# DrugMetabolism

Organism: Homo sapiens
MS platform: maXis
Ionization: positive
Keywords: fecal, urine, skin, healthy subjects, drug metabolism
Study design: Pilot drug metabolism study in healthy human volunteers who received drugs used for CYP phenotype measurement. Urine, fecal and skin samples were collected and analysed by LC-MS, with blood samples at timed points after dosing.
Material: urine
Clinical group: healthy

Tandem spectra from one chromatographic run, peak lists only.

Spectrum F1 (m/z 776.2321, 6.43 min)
m/z|norm. int.
223.0636|237
224.0664|105
225.0409|91
285.0090|97
297.0816|309
299.0646|294
300.0609|156
341.0188|91
355.0710|542
356.0757|194
357.0684|145
359.0287|177
360.0283|102
371.1015|999
372.1031|399
373.0992|277
429.0888|332
430.0881|89
431.0896|114
445.1227|452
446.1207|239
447.1154|169
503.1107|211
504.1042|112
505.1066|150
519.1350|86
741.2050|92
776.2314|125

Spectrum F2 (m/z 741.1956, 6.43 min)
m/z|norm. int.
147.0630|102
167.0542|133
221.0790|117
225.0383|151
239.0936|140
240.0998|102
281.0540|329
282.0527|115
296.1087|83
299.0607|999
300.0614|226
301.0586|134
341.0206|157
344.9726|105
355.0688|217
356.0725|147
359.0269|211
360.0319|150
361.0290|106
415.0392|143
416.0419|149
429.0883|358
430.0865|214
431.0921|76
432.0828|77
503.1090|325
504.1099|232
505.1117|105

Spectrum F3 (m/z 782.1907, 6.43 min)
m/z|norm. int.
183.0482|130
223.0639|195
225.0678|133
278.1478|133
282.0485|125
287.0161|144
297.0912|220
298.0825|187
299.0596|263
300.0627|144
301.0632|244
355.0708|353
356.0701|372
357.0704|244
361.0239|500
371.0977|396
372.1068|255
373.0961|250
374.1117|176
417.0397|130
429.0905|193
430.0848|149
431.0800|144
432.0819|125
447.1184|380
505.1074|174
663.4551|122
782.1920|999

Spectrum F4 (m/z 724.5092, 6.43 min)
m/z|norm. int.
383.1364|29
439.2052|66
440.2093|31
495.2673|190
496.2695|51
551.3265|243
552.3359|83
607.3915|340
608.3951|119
663.3604|23
663.4534|999
664.4577|391
665.4574|146
685.4337|226
686.4381|90
687.4408|23

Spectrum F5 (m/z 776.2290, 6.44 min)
m/z|norm. int.
223.0638|195
224.0624|130
225.0439|177
266.9999|130
268.9938|74
281.0508|135
285.0116|148
297.0775|137
299.0601|291
355.0695|573
356.0677|140
357.0681|185
359.0248|164
371.0987|999
372.1052|331
373.1028|315
415.0378|76
429.0887|162
430.0947|165
445.1215|336
446.1058|148
447.1403|135
503.1086|162
504.1105|81
505.0998|103
519.1417|110
520.1477|78
776.2353|108

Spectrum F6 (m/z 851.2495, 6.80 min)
m/z|norm. int.
138.0972|85
167.0521|198
223.0623|189
239.0623|88
266.9953|107
268.8170|88
281.0470|113
297.0820|289
299.0589|186
338.1044|107
355.0713|740
356.0709|390
357.0674|155
358.0614|125
359.0301|341
371.1036|999
372.0992|445
373.0919|356
374.0893|137
429.0884|341
445.1156|408
446.1328|116
447.1196|216
504.1076|183
577.1118|91
815.2484|100
816.2139|104
851.2510|119

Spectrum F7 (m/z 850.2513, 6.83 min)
m/z|norm. int.
223.0621|219
225.0416|56
281.0532|111
285.0096|153
297.0844|141
298.0881|87
299.0601|239
300.0657|63
355.0701|669
356.0687|139
357.0623|100
358.0691|57
359.0304|121
371.1001|999
372.1031|408
373.0995|150
374.0809|67
429.0921|283
430.0900|110
431.0852|57
445.1224|336
446.1220|100
447.1158|93
503.1079|61
504.1141|67
519.1379|81
520.1382|60
850.2477|64

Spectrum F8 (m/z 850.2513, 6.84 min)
m/z|norm. int.
167.0534|59
223.0621|261
224.0661|93
225.0416|71
281.0514|156
285.0131|101
297.0864|139
298.0825|81
299.0636|329
300.0616|81
341.0178|74
355.0729|714
356.0757|250
357.0525|91
359.0250|141
371.1035|999
372.1042|344
373.0958|175
374.0930|90
429.0901|257
445.1211|478
446.1192|97
447.1533|59
503.1125|154
577.1199|90
815.2151|126
817.2136|82
850.2504|134

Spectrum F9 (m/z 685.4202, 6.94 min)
m/z|norm. int.
160.9764|50
180.9971|52
283.0571|60
335.0544|60
355.2237|47
358.8706|65
380.8282|60
401.1665|52
401.3496|50
444.2289|50
453.3619|62
457.2054|112
458.2013|90
478.9772|55
513.2540|305
513.4110|50
514.2838|87
515.2477|77
569.3201|212
570.3196|92
570.3501|80
572.3357|70
594.9446|47
625.3815|999
626.3800|325
627.3907|72
656.5401|62
685.4240|345

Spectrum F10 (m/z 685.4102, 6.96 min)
m/z|norm. int.
205.1447|104
263.8382|72
295.9375|85
296.1074|120
316.2032|98
328.9257|72
334.9064|104
358.8192|145
369.3383|76
457.1954|113
458.8855|85
505.1733|72
513.2570|302
513.3244|91
514.2630|113
517.9916|82
569.3241|429
570.3253|113
582.0318|76
582.9545|95
604.2496|91
625.3784|999
626.3871|747
627.4191|123
628.4141|129
633.6477|79
646.1763|76
648.3631|91

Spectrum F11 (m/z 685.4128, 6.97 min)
m/z|norm. int.
144.9679|65
177.1164|45
179.0491|39
269.0363|39
311.2947|53
345.0721|61
366.1873|41
401.1323|89
402.1382|43
421.3314|45
428.0048|49
457.2048|57
458.2025|61
493.4604|41
513.2684|223
514.2647|150
545.1345|55
569.3149|146
570.3232|201
571.3558|43
599.1260|83
603.0581|53
625.3816|999
626.3852|332
626.4453|61
627.3856|103
647.3582|85
648.3718|63

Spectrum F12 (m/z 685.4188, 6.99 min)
m/z|norm. int.
93.9390|63
292.0471|69
312.1619|72
323.1694|48
330.8444|48
346.9796|63
422.8817|63
423.2899|51
453.2214|69
457.1759|78
457.2187|142
473.1216|66
483.9171|121
489.8050|57
513.2554|220
513.7074|69
514.2527|136
515.2557|69
569.3180|335
570.3304|217
625.3813|999
626.3879|311
627.3831|166
638.7940|51
640.0179|75
645.6431|121
666.0148|63
685.4279|202

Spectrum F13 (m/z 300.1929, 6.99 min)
m/z|norm. int.
89.0550|190
133.0772|177
177.1080|126
207.0067|120
219.8798|114
236.9481|133
239.1489|228
240.1244|120
241.0113|177
243.1570|145
255.0606|114
255.9049|114
259.1035|177
275.0394|139
280.9163|177
282.8787|164
283.1733|430
284.1715|158
298.3095|133
300.1908|999

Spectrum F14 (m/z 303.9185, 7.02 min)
m/z|norm. int.
136.0703|58
191.8948|70
202.9819|70
204.8631|85
208.8729|58
216.8837|105
218.9003|146
219.9035|58
225.8932|111
233.8734|58
234.8794|184
234.9087|123
236.8883|245
237.8980|73
239.8991|64
244.8878|93
250.8923|172
252.9024|517
253.9038|61
254.9017|79
262.8902|146
263.8870|96
264.8902|76
270.9163|73
271.9124|96
280.8996|999
281.9004|143
282.8925|231

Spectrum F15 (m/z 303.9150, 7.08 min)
m/z|norm. int.
127.9637|71
175.8972|77
209.9055|83
211.8629|98
211.8931|83
214.8436|68
216.8846|106
220.8723|74
226.8776|71
234.8947|455
236.8944|127
243.8733|106
244.8707|106
244.9091|68
250.9059|165
252.9074|526
254.9029|106
262.8889|526
264.8907|80
270.9183|127
280.9007|999
281.9006|115
282.8957|623
283.9119|98
298.9133|266
299.9079|98
300.9120|192
303.9195|68

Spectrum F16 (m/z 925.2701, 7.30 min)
m/z|norm. int.
149.0424|65
221.0835|65
223.0596|155
225.0555|69
239.0940|128
281.0528|132
285.0108|144
297.0829|141
300.0519|71
301.0561|79
355.0687|819
356.0723|156
357.0720|67
359.0291|169
359.0703|79
360.0277|107
371.1007|999
372.0995|421
373.0952|318
429.0892|500
431.0830|64
445.1203|440
446.1214|226
447.1324|97
503.1075|76
519.1356|72
922.0229|63
925.2772|253

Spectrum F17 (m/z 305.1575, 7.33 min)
m/z|norm. int.
135.0732|34
166.1283|37
191.8908|37
194.1037|44
203.8568|44
207.8702|56
220.1045|41
225.8644|55
234.8940|148
236.8853|80
238.8950|36
240.8952|34
250.8894|62
250.9064|53
251.8965|37
252.9055|112
253.9026|52
262.8869|69
262.9254|34
264.8831|101
270.9171|86
280.8988|295
282.8986|170
288.9379|55
298.9082|41
300.9026|67
303.0451|45
305.1565|999

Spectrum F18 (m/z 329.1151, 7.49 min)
m/z|norm. int.
120.0787|36
150.0895|36
178.0152|26
183.0830|28
192.0678|29
200.8546|25
216.0188|28
227.0973|32
240.8555|28
245.0702|26
258.8657|25
269.1078|34
270.0647|32
271.0671|53
272.0545|44
280.1020|26
281.1168|28
282.1192|52
283.1259|76
284.0881|26
288.0927|26
297.1474|26
299.0482|45
313.0859|50
314.0902|319
316.1026|39
316.2039|37
329.1148|999

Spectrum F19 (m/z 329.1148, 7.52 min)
m/z|norm. int.
150.0922|54
174.8841|34
180.0461|48
185.9595|30
202.8732|46
222.8601|51
226.8946|37
236.8756|42
241.1127|39
264.8757|34
268.2575|30
270.0648|56
271.0606|32
271.0836|48
271.1639|43
273.1045|35
282.8833|146
284.8853|39
288.0884|144
289.0910|73
297.1369|56
298.0535|42
299.0677|224
313.0610|33
313.0862|93
314.0911|615
315.0883|153
329.1150|999
